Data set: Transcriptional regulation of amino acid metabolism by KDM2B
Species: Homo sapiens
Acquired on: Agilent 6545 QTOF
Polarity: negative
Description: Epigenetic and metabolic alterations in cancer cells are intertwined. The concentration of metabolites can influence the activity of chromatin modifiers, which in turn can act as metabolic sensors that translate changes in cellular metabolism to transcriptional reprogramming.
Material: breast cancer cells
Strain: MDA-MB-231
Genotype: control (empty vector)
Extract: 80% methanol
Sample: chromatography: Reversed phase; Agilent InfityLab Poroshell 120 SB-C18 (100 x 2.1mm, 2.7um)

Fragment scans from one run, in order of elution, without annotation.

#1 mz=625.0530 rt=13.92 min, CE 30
  401.002 999
  421.006 850
  441.012 582
  461.020 535
  481.017 437

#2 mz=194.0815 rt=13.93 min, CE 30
  194.080 999
  130.991 164
  130.017 35
  175.000 22
  176.018 18
  177.015 14
  92.928 14
  133.008 12
  132.012 11
  154.992 10
  79.918 8

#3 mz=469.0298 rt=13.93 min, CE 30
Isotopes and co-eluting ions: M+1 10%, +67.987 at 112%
  305.000 999
  69.920 752
  325.008 603
  284.998 443
  388.986 433
  368.981 351
  278.984 301
  344.976 287
  408.987 272
  348.991 240
  316.982 174
  264.992 168
  428.974 165
  448.998 155
  364.987 153
  266.265 130
  147.943 111
  101.104 106

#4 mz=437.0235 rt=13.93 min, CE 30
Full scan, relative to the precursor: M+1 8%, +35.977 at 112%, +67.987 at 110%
  356.979 999
  376.988 841
  272.996 711
  336.992 608
  293.003 571
  290.987 562
  266.988 542
  332.979 465
  416.987 402
  328.981 398
  396.996 390
  316.987 387
  310.993 312
  313.005 302
  304.979 286
  288.991 257
  348.991 229
  238.863 228
  126.838 196

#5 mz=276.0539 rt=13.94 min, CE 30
  131.012 999
  130.017 710
  145.028 513
  144.031 303
  232.047 254
  233.042 180
  129.019 79
  258.046 74
  276.056 72
  231.052 69
  192.990 62
  244.025 45
  259.039 40
  143.035 34
  245.023 24
  254.986 22

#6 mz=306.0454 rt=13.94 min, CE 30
  175.019 999
  174.024 959
  288.034 741
  287.039 270
  289.033 251
  131.012 228
  262.039 202
  266.987 198
  244.030 155
  173.027 147
  130.017 144
  263.036 89
  245.023 66
  264.988 54
  261.044 48
  218.031 46
  219.027 39
  216.987 34
  243.031 32
  284.998 24

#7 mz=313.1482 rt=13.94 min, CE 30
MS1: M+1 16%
  313.147 999
  273.000 42
  292.984 32
  252.990 20
  264.992 13
  199.006 13
  295.189 12
  244.983 11
  149.060 9
  97.007 8
  275.140 7

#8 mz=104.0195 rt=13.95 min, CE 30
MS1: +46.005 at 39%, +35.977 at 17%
  59.099 999

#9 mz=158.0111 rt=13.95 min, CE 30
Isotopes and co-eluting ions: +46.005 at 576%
  130.017 999
  131.012 968
  158.011 214
  129.020 82
  102.987 66
  114.987 53
  148.026 39
  112.005 36
  86.992 36
  149.024 32
  113.001 32
  68.994 29
  92.994 27
  104.019 25

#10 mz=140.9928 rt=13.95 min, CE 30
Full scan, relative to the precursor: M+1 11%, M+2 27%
  133.244 999
  70.967 817
  80.490 784
  84.905 760

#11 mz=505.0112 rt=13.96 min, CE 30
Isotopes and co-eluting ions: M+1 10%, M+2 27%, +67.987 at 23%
  340.980 999
  360.991 573
  380.998 303
  376.988 150
  424.991 134
  404.992 114
  445.000 107
  396.981 94
  68.994 91
  373.000 80
  461.368 76
  100.932 67
  114.894 63
  54.999 60

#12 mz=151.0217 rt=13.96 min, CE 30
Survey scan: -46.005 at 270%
  105.016 999
  131.012 717
  130.017 200
  104.020 142
  151.019 107
  53.063 66

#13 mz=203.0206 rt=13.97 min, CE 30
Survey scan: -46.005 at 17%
  158.011 999
  157.015 370
  130.017 197
  129.020 86
  174.024 30
  182.986 21
  160.027 20

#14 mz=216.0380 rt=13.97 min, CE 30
  216.039 999
  86.009 126
  171.030 94
  199.022 63
  87.005 56
  85.012 34
  143.036 33
  197.003 29
  152.996 20
  130.015 19
  198.027 17
  176.997 13

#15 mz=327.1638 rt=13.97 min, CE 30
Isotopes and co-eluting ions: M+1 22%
  327.161 999
  242.984 63
  306.975 61
  266.988 35
  286.993 34
  146.937 18
  201.113 16
  278.984 14
  127.096 14
  322.162 13
  115.081 11

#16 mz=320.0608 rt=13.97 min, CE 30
  175.019 999
  174.024 986
  302.050 807
  188.039 635
  298.992 455
  189.036 434
  254.986 369
  108.021 342
  278.989 316
  131.012 288
  288.034 285
  301.057 281
  260.996 215
  130.017 215
  276.055 210
  277.089 208
  287.040 180
  303.049 176
  281.006 166
  259.000 163
  232.982 161
  204.988 157
  187.043 132
  272.996 122
  238.992 121
  144.031 121
  258.041 120
  145.028 115

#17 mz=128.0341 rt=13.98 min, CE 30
  70.644 999
  128.034 792
  51.329 262
  56.306 252
  88.658 244
  56.412 237

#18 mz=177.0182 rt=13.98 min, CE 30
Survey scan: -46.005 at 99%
  92.995 999
  113.001 899
  132.012 820
  131.013 609
  177.017 402
  115.019 162
  156.991 118
  87.006 113
  101.021 104
  78.958 100

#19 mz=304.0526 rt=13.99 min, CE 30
  174.024 999
  173.027 828
  287.040 683
  286.041 489
  261.044 197
  282.980 192
  264.990 179
  175.020 176
  243.031 165
  130.017 142
  244.983 140
  260.046 106
  172.030 106
  284.998 87
  258.045 83
  129.020 82
  145.028 65
  216.987 64
  131.012 64
  144.031 62
  254.986 58
  218.028 57
  242.035 53
  154.992 48
  181.006 44
  224.997 43
  220.983 42
  262.039 39

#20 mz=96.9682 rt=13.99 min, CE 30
  78.957 999
  79.956 46

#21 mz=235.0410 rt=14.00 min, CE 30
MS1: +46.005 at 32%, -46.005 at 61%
  103.001 999
  218.032 537
  217.036 420
  189.036 417
  214.995 284
  102.003 204
  159.008 187
  188.039 179
  174.024 156
  194.986 149
  89.004 117
  158.011 106
  105.016 78
  173.027 77
  151.002 76
  104.020 75
  170.988 72
  191.014 68
  131.011 65
  166.992 63
  216.036 60
  154.999 43
  141.093 38

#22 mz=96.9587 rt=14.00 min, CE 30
  96.958 999
  78.957 677
  79.956 48
  72.963 16

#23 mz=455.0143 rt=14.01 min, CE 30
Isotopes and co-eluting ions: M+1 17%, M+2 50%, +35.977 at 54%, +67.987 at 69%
  310.991 999
  330.999 974
  290.987 889
  374.989 670
  414.991 463
  354.979 442
  328.981 437
  434.987 420
  394.978 397
  411.122 390
  304.984 314
  424.120 287
  278.984 240
  211.101 230
  412.350 217
  187.949 209
  52.955 200

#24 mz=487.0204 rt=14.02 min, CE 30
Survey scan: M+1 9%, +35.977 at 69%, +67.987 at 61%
  322.990 999
  342.997 558
  302.986 403
  363.004 347
  426.993 188
  366.986 158
  316.982 151
  382.980 141
  466.983 122
  340.981 120
  406.978 115
  386.986 100
  378.981 99
  306.985 90
  185.002 90
  230.188 85
  345.195 79
  297.045 77
  123.896 76

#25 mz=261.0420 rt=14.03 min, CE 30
  130.017 999
  131.012 621
  129.020 264
  218.031 260
  217.036 167
  243.031 95
  244.029 88
  261.043 78
  219.026 41
  216.038 21

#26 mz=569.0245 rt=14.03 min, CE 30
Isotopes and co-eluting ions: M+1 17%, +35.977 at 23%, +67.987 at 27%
  364.984 999
  384.991 688
  404.996 574
  425.008 266
  402.982 156
  382.988 146
  445.009 138
  448.989 131
  316.319 121
  468.990 119
  193.901 117
  354.998 116
  70.923 102
  199.036 98

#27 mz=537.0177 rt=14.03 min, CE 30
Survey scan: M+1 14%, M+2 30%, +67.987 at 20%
  352.982 999
  372.985 755
  392.996 530
  416.987 157
  373.993 143
  436.999 142
  376.988 115
  353.985 109
  113.030 108
  327.852 105
  72.966 97
  283.168 97
  131.045 90

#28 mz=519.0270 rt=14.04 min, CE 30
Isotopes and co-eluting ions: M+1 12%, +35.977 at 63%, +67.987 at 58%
  334.993 999
  354.997 881
  375.003 529
  314.984 408
  328.981 340
  394.970 293
  179.009 277
  398.999 214
  371.148 180
  228.990 170
  438.990 147
  362.401 146
  264.054 135
  238.199 133

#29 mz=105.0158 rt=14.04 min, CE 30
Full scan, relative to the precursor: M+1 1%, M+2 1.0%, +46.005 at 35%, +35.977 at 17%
  70.383 999
  97.716 275
  96.725 266
  82.400 231
  85.207 221
  66.121 215

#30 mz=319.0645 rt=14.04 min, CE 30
  174.024 999
  278.986 900
  298.994 900
  301.053 872
  302.050 539
  254.986 506
  188.039 483
  287.040 442
  175.019 437
  173.027 427
  288.034 339
  275.057 302
  187.043 300
  259.000 296
  232.986 273
  270.980 255
  214.994 247
  130.015 231
  131.012 222
  290.987 219
  276.055 217
  189.036 216
  252.990 195
  244.029 162
  182.986 154
  238.992 154
  204.991 144
  300.059 141
